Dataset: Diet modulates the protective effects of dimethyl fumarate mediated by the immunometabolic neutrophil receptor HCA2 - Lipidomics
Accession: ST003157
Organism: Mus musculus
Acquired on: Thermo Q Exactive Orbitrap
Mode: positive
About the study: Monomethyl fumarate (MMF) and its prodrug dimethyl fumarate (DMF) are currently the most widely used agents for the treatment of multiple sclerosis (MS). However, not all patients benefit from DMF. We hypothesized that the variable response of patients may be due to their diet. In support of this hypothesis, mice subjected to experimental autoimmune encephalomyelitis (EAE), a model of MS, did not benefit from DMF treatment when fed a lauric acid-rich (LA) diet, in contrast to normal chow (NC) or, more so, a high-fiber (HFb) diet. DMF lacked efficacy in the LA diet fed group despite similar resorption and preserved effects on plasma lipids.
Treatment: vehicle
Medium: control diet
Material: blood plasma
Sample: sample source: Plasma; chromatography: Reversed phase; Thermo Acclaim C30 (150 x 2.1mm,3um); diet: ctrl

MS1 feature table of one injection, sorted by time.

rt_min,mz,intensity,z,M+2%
10.98,732.589,1.8e6,-,-
10.98,2450.753,1.6e6,-,-
11.03,900.567,8.6e6,-,-
11.03,858.599,7.7e6,1,-
11.03,1668.188,5.8e6,1,-
11.03,796.618,4.4e6,-,-
11.03,2057.959,1.3e6,-,-
11.07,1607.682,9.4e6,1,-
11.07,2404.770,9.0e6,1,-
11.07,1213.881,7.2e6,2,-
11.07,629.551,6.2e6,-,-
11.07,1999.473,6.1e6,2,-
11.07,748.587,5.4e6,-,-
11.07,2406.277,4.8e6,-,-
11.07,599.503,3.6e6,-,-
11.07,2407.783,3.3e6,-,-
11.07,617.514,3.1e6,-,-
11.07,718.537,3.0e6,-,-
11.13,634.540,6.8e6,1,-
11.13,1596.681,5.1e6,-,-
11.13,2384.779,4.5e6,-,-
11.13,815.630,4.3e6,-,-
11.13,2391.759,3.7e6,-,-
11.13,1676.173,2.3e6,-,-
11.13,1599.656,2.2e6,-,-
11.13,1203.889,2.0e6,-,-
11.13,2367.271,1.9e6,-,-
11.19,1964.993,7.6e6,2,-
11.19,1572.984,5.8e6,-,-
11.19,2368.779,5.3e6,2,-
11.19,2764.575,5.3e6,-,-
11.19,2392.273,5.1e6,2,-
11.19,1572.408,5.0e6,1,-
11.19,393.294,2.9e6,-,-
11.19,393.043,2.7e6,-,-
11.19,2361.284,2.6e6,-,-
11.19,2377.764,2.4e6,2,-
11.19,1985.468,2.3e6,-,-
11.19,1984.966,2.2e6,-,-
11.24,1583.184,8.7e6,2,-
11.24,1190.391,8.7e6,2,-
11.24,1975.978,8.4e6,2,-
11.24,2773.568,6.6e6,1,65
11.24,786.483,6.4e6,1,-
11.24,2773.070,4.2e6,1,-
11.24,786.741,4.1e6,-,-
11.24,798.089,3.5e6,-,-
11.24,786.763,2.8e6,-,-
11.24,786.828,2.7e6,-,-
11.24,2642.965,2.3e6,-,-
11.24,264.527,2.2e6,-,-
11.24,264.639,1.8e6,-,-
11.24,264.583,1.7e6,-,-
11.24,264.471,1.0e6,-,-
11.29,1986.970,1.0e7,2,-
11.29,1604.196,4.2e6,1,79
11.29,2414.760,3.1e6,-,-
11.29,1530.141,1.8e6,-,-
11.29,2396.262,1.7e6,-,-
11.29,1974.968,1.2e6,-,-
11.34,1557.158,3.7e6,1,-
11.34,1628.171,2.7e6,2,-
11.34,2023.968,2.3e6,-,-
11.34,1560.196,2.2e6,1,54
11.34,2020.965,1.7e6,2,-
11.34,2449.754,1.3e6,-,-
11.34,2410.746,1.2e6,-,-
11.40,1576.124,5.3e6,1,64
11.40,1662.162,4.6e6,1,57
11.40,637.554,4.2e6,1,-
11.40,605.551,4.1e6,1,-
11.40,1235.376,2.8e6,2,-
11.40,1269.869,2.1e6,-,-
11.40,790.532,2.1e6,-,-
11.40,1645.162,2.1e6,-,-
11.40,853.610,1.7e6,-,-
11.40,1637.162,1.2e6,-,-
11.40,1651.164,1.1e6,-,-
11.40,1611.160,1.1e6,-,-
11.40,1188.879,1.0e6,-,-
11.40,1627.170,9.9e5,-,-
11.40,1615.158,7.6e5,-,-
11.40,1244.374,7.2e5,-,-
11.44,824.557,4.0e6,1,18
11.44,809.085,2.9e6,-,-
11.44,1214.888,2.1e6,-,-
11.44,1468.889,1.4e6,-,-
11.44,840.587,1.3e6,1,-
11.44,794.569,1.1e6,-,-
11.44,1617.657,7.3e5,-,-
11.44,1490.869,7.3e5,1,-
11.44,1470.900,7.0e5,-,-
11.44,1153.585,4.5e5,-,-
11.51,893.560,1.7e6,1,-
11.51,827.590,1.6e6,1,-
11.51,1657.194,1.3e6,-,-
11.51,611.541,1.2e6,1,-
11.51,1635.221,1.0e6,-,-
11.51,1640.121,9.7e5,-,-
11.51,1425.090,8.9e5,1,-
11.51,856.581,8.0e5,-,-
11.51,1175.572,4.5e5,-,-
11.56,832.581,8.1e6,-,-
11.56,870.598,4.2e6,1,17
11.56,944.558,2.5e6,1,-
11.56,806.568,1.9e6,1,-
11.56,900.572,1.5e6,1,-
11.56,771.642,1.3e6,1,-
11.56,866.538,1.2e6,1,-
11.56,1012.546,1.2e6,1,-
11.56,639.497,9.5e5,-,-
11.56,1500.917,7.5e5,-,-
11.56,938.585,7.4e5,-,-
11.56,1518.946,7.3e5,-,-
11.56,1081.536,4.3e5,-,-
11.56,1206.893,4.0e5,-,-
11.60,748.587,9.4e6,1,11
11.60,745.623,4.8e6,1,11
11.60,740.558,2.1e6,1,-
11.60,663.498,1.4e6,-,-
11.60,767.607,1.2e6,-,-
11.60,870.664,9.2e5,-,-
11.60,658.540,8.0e5,1,-
11.60,850.558,6.2e5,-,-
11.60,1451.102,6.2e5,-,-
11.60,773.590,4.9e5,-,-
11.60,804.550,4.2e5,-,-
11.66,689.513,4.8e6,1,-
11.66,766.537,4.1e6,-,-
11.66,844.618,2.8e6,1,-
11.66,846.598,2.8e6,1,-
11.66,884.616,2.4e6,1,-
11.66,1531.152,1.9e6,-,-
11.66,1475.106,1.7e6,1,-
11.66,1442.874,1.5e6,1,-
11.66,1552.127,1.2e6,-,-
11.66,780.552,1.1e6,1,-
11.66,1464.854,9.5e5,-,-
11.66,758.605,7.9e5,1,-
11.66,914.587,5.9e5,-,-
11.66,660.558,5.7e5,-,-
11.66,857.585,4.8e5,-,-
11.71,796.584,8.1e6,1,-
11.71,846.637,4.3e6,1,-
11.71,684.557,2.6e6,1,-
11.71,752.561,2.4e6,1,-
11.71,926.588,2.1e6,1,-
11.71,766.573,1.5e6,1,-
11.71,1501.122,1.4e6,1,62
11.71,864.573,1.2e6,1,-
11.71,1601.126,1.1e6,1,-
11.71,667.530,8.6e5,-,-
11.77,1598.211,7.7e6,1,51
11.77,1620.193,6.4e6,1,90
11.77,1670.210,4.4e6,1,64
11.77,842.602,3.9e6,1,-
11.77,1556.165,3.8e6,1,42
11.77,982.690,3.4e6,1,-
11.77,1608.195,3.2e6,1,-
11.77,1586.217,3.2e6,1,-
11.77,1659.218,1.9e6,-,-
11.77,1632.231,1.8e6,1,110
11.77,1644.190,1.8e6,1,-
11.77,1578.143,1.7e6,1,87
11.77,1227.396,1.6e6,2,-
11.77,1689.185,1.4e6,1,-
11.77,1239.899,1.3e6,-,-
11.77,1633.702,1.2e6,2,-
11.77,1252.408,1.1e6,2,-
11.77,1688.178,8.0e5,-,-
11.77,775.528,7.2e5,-,-
11.77,655.565,5.7e5,-,-
11.77,1261.388,5.5e5,2,-
11.77,821.590,5.3e5,2,-
11.77,1657.678,5.1e5,-,-
11.77,905.600,5.1e5,-,-
11.77,847.099,4.7e5,-,-
11.77,1215.895,4.4e5,2,-
11.77,1208.892,4.2e5,2,-
11.83,1588.166,6.8e6,1,60
11.83,1240.403,4.7e6,2,-
11.83,850.572,3.4e6,1,22
11.83,1714.196,3.0e6,1,50
11.83,835.099,2.3e6,1,-
11.83,1632.126,2.1e6,1,-
11.83,1646.711,2.0e6,-,-
11.83,919.575,1.6e6,1,-
11.83,1629.185,1.5e6,-,-
11.83,1640.167,1.4e6,-,-
11.83,824.109,1.3e6,-,-
11.83,1274.397,1.2e6,2,-
11.83,802.579,1.2e6,-,-
11.83,971.577,1.1e6,-,-
11.83,1221.396,1.0e6,2,-
11.83,1562.150,1.0e6,-,-
11.83,1654.217,9.6e5,1,109
11.83,916.600,9.5e5,-,-
11.83,1245.409,7.4e5,-,-
11.83,1230.414,6.8e5,-,-
11.83,754.617,6.6e5,-,-
11.83,1677.180,6.6e5,-,-
11.83,1564.163,5.8e5,-,-
11.83,1661.220,5.7e5,-,-
11.83,910.589,4.9e5,-,-
11.88,797.655,6.5e6,1,-
11.88,798.542,2.9e6,1,-
11.88,635.541,2.7e6,1,-
11.88,820.521,1.1e6,1,-
11.88,813.722,9.4e5,-,-
11.88,1008.706,9.4e5,-,-
11.88,1630.212,8.7e5,1,-
11.88,871.665,8.6e5,-,-
11.88,1607.223,7.3e5,-,-
11.88,852.644,7.0e5,-,-
11.88,728.596,5.5e5,-,-
11.88,1231.898,5.2e5,2,-
11.88,587.540,4.2e5,-,-
11.94,613.556,2.2e6,1,-
11.94,1554.187,1.1e6,1,-
11.94,1635.224,1.1e6,1,79
11.94,892.558,1.0e6,-,-
11.94,1532.200,9.7e5,1,39
11.94,819.638,9.3e5,-,-
11.94,1194.894,7.2e5,-,-
11.94,1207.393,4.2e5,2,-
11.94,1179.604,2.6e5,-,-
11.98,742.574,7.5e6,1,-
11.98,816.588,2.9e6,1,-
11.98,970.574,1.7e6,-,-
11.98,1580.202,1.3e6,1,57
11.98,829.604,8.6e5,1,-
11.98,1558.214,8.5e5,1,-
11.98,1038.561,8.1e5,1,-
11.98,848.652,7.7e5,-,-
11.98,764.618,5.9e5,1,-
11.98,884.574,4.1e5,-,-
11.98,804.551,4.0e5,-,-
11.98,1201.585,2.7e5,-,-
12.04,1658.212,1.1e6,-,-
12.04,1660.221,7.6e5,-,-
12.04,1106.550,4.9e5,1,-
12.04,878.662,4.4e5,1,-
12.04,1246.908,3.2e5,-,-
12.04,1052.577,2.4e5,-,-
12.04,894.637,2.4e5,-,-
12.09,914.587,3.0e6,1,-
12.09,771.639,2.2e6,-,-
12.09,872.654,1.4e6,1,-
12.09,754.575,8.6e5,-,-
12.09,1468.892,7.7e5,1,57
12.09,639.572,6.6e5,1,-
12.09,931.577,4.9e5,-,-
12.09,1486.920,4.6e5,-,-
12.09,1491.873,4.5e5,-,-
12.09,862.573,4.3e5,1,-
12.09,904.558,3.8e5,1,-
12.09,1592.197,2.7e5,-,-
12.09,855.625,2.4e5,-,-
12.14,836.575,7.5e5,1,-
12.14,982.575,6.0e5,-,-
12.14,944.558,4.3e5,-,-
12.14,563.466,4.3e5,-,-
12.14,827.664,3.9e5,1,-
12.14,1050.564,3.2e5,-,-
12.14,828.594,3.1e5,-,-
12.14,972.543,2.4e5,-,-
12.18,794.571,5.7e5,1,-
12.18,804.592,5.1e5,1,25
12.21,850.632,2.1e6,1,-
12.21,631.566,4.2e5,1,-
12.21,872.614,3.6e5,1,-
12.21,617.515,3.3e5,1,-
12.21,599.505,2.7e5,-,-
12.21,805.557,2.3e5,-,-
12.25,639.497,2.5e6,1,12
12.25,770.571,2.1e6,1,-
12.25,691.529,1.2e6,1,15
12.25,702.545,1.1e6,1,8
12.25,634.542,7.8e5,-,-
12.25,629.552,7.6e5,1,-
12.25,1591.190,4.1e5,-,-
12.25,686.573,4.1e5,1,-
12.25,792.555,3.9e5,1,-
12.25,669.545,3.2e5,-,-
12.25,724.528,2.6e5,-,-
12.25,1603.187,2.2e5,-,-
12.27,637.557,4.1e6,1,12
12.27,800.560,3.1e6,1,18
12.27,822.540,2.1e6,1,-
12.27,890.527,9.2e5,1,-
12.27,958.515,6.5e5,1,-
12.27,1026.502,3.4e5,-,-
12.27,810.567,3.1e5,-,-
12.27,1556.142,3.0e5,1,-
12.27,1094.489,2.2e5,1,-
12.32,660.557,4.8e6,1,10
12.32,589.481,2.2e6,1,-
12.32,958.691,2.0e6,1,23
12.32,643.531,1.8e6,1,-
12.32,681.486,1.4e6,1,-
12.32,589.556,1.2e6,1,-
12.32,625.520,1.1e6,1,-
12.32,679.431,4.4e5,-,-
12.32,549.488,4.4e5,-,-
12.32,1477.123,4.2e5,1,42
12.32,1451.109,4.2e5,1,77
12.32,339.289,4.1e5,-,-
12.32,1308.037,3.7e5,-,-
12.32,980.673,3.0e5,-,-
12.32,584.526,2.3e5,-,-
12.36,844.619,1.3e6,1,-
12.36,886.591,7.9e5,1,21
12.36,1578.187,5.2e5,1,-
12.40,890.586,5.0e6,1,-
12.40,792.589,2.3e6,1,-
12.40,1465.121,1.6e6,1,42
12.40,958.573,8.1e5,-,-
12.40,907.575,6.9e5,1,-
12.40,696.557,5.9e5,-,-
12.40,1026.562,5.4e5,1,-
12.40,728.560,5.3e5,1,-
12.40,976.736,3.5e5,1,-
12.40,1411.112,3.5e5,1,-
12.40,880.557,3.1e5,1,61
12.40,1503.136,2.6e5,-,-
12.40,1095.555,2.2e5,-,-
12.47,860.614,1.0e7,1,-
12.47,615.496,6.1e6,1,10
12.47,774.542,2.8e6,1,-
12.47,611.541,2.0e6,1,-
12.47,984.706,1.6e6,1,21
12.47,1526.867,1.6e6,1,36
12.47,1415.105,1.5e6,1,44
12.47,1552.170,1.4e6,1,69
12.47,575.503,1.4e6,1,-
12.47,774.929,1.1e6,2,-
12.47,1622.214,1.1e6,1,47
12.47,610.541,1.0e6,-,-
12.47,1464.894,1.0e6,1,49
12.47,1597.137,9.7e5,1,-
12.47,1600.233,8.3e5,1,52
12.47,1575.154,7.9e5,-,-
12.47,605.550,7.0e5,1,-
12.47,1516.379,6.3e5,-,-
12.47,1174.736,6.2e5,2,-
12.47,859.666,6.0e5,1,-
12.47,1594.855,5.8e5,1,46
12.47,823.100,5.0e5,-,-
12.47,864.508,4.9e5,1,-
12.47,748.565,4.8e5,-,-
12.47,1590.186,4.3e5,-,-
12.47,1164.247,3.9e5,2,-
12.47,1660.225,3.9e5,1,-
12.47,1618.216,3.6e5,1,-
12.47,1608.205,3.5e5,-,-
12.47,932.499,3.4e5,1,-
12.47,1280.826,3.3e5,1,-
12.47,1564.169,3.2e5,1,-
12.47,1596.230,3.1e5,1,-
12.47,1638.243,2.3e5,-,-
12.47,392.292,2.2e5,-,-
12.47,1162.198,2.2e5,-,-
12.52,928.601,1.0e6,1,21
12.52,888.646,6.3e5,1,-
12.52,1634.218,3.0e5,1,-
12.52,1491.135,2.8e5,-,-
12.52,829.679,2.2e5,-,-
12.56,725.164,8.8e5,1,43
12.56,503.108,8.7e5,-,-
12.56,832.621,6.7e5,1,-
12.56,959.578,5.3e5,1,-
12.56,743.196,2.8e5,-,-
12.56,1094.547,2.4e5,-,-
12.56,996.592,2.3e5,-,-
12.56,605.476,2.2e5,-,-
12.65,766.611,9.4e6,1,13
12.65,870.635,1.1e6,1,30
12.65,875.623,1.0e6,1,-
12.65,704.559,3.0e5,-,-
12.69,807.634,8.3e6,1,13
12.69,848.652,5.0e6,1,16
12.69,1279.826,3.8e5,-,-
12.69,890.661,2.4e5,-,-
12.74,864.646,8.3e6,1,16
12.74,799.637,2.5e6,-,-
12.74,884.614,2.1e6,1,-
12.74,886.627,1.6e6,1,-
12.74,1500.850,1.6e6,-,-
12.74,934.690,1.3e6,1,-
12.74,761.922,1.1e6,2,-
12.74,1438.877,9.5e5,1,46
12.74,1568.841,6.1e5,1,-
12.74,920.556,5.6e5,-,-
12.74,1143.219,3.8e5,-,-
12.79,794.602,1.1e7,1,-
12.79,781.620,9.4e6,1,13
12.79,575.503,7.7e6,1,-
12.79,804.626,7.2e6,1,14
12.79,610.541,6.8e6,1,9
12.79,852.570,3.9e6,1,11
